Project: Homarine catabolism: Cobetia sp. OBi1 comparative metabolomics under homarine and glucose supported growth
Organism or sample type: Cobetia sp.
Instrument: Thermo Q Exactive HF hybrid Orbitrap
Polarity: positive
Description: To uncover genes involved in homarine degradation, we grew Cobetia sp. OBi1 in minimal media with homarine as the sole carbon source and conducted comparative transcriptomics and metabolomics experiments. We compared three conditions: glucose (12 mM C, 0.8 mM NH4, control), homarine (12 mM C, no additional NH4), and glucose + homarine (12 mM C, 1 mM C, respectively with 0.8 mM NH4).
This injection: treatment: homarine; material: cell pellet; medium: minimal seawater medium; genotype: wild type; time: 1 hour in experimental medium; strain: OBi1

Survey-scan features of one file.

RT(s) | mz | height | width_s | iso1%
301 | 135.102 | 1.1e4 | 24 | -
301 | 278.212 | 1.0e4 | 7 | -
301 | 262.238 | 1.0e4 | 11 | -
301 | 117.066 | 9.7e3 | 9 | -
301 | 199.049 | 9.2e3 | 14 | -
302 | 342.107 | 1.8e4 | 15 | -
302 | 102.055 | 1.2e4 | 11 | -
302 | 318.027 | 1.1e4 | 12 | -
302 | 350.326 | 9.4e3 | 8 | -
302 | 189.020 | 9.0e3 | 10 | -
303 | 107.071 | 9.6e3 | 5 | -
304 | 403.025 | 1.4e4 | 15 | -
304 | 113.060 | 1.1e4 | 10 | -
305 | 145.985 | 5.3e4 | 29 | -
305 | 272.970 | 4.5e4 | 16 | -
305 | 114.066 | 2.9e4 | 17 | -
305 | 681.484 | 1.3e4 | 12 | -
305 | 399.109 | 1.2e4 | 8 | -
305 | 526.432 | 1.0e4 | 9 | -
306 | 269.035 | 8.6e4 | 39 | -
306 | 93.058 | 3.4e4 | 3 | -
306 | 354.051 | 2.2e4 | 13 | -
306 | 383.114 | 2.1e4 | 16 | -
306 | 78.034 | 1.7e4 | 4 | -
306 | 482.405 | 1.3e4 | 10 | -
306 | 310.044 | 1.3e4 | 16 | -
306 | 288.944 | 1.0e4 | 11 | -
306 | 401.114 | 9.6e3 | 10 | -
307 | 338.056 | 3.2e4 | 32 | -
307 | 357.967 | 2.5e4 | 19 | -
307 | 369.135 | 2.4e4 | 25 | -
307 | 397.973 | 2.3e4 | 15 | -
307 | 339.920 | 9.8e3 | 19 | -
308 | 297.050 | 4.9e4 | 33 | -
308 | 400.992 | 3.4e4 | 23 | -
308 | 413.987 | 3.3e4 | 23 | -
308 | 384.978 | 3.3e4 | 26 | -
308 | 359.966 | 1.6e4 | 13 | -
308 | 89.035 | 1.4e4 | 28 | -
308 | 386.976 | 1.3e4 | 16 | -
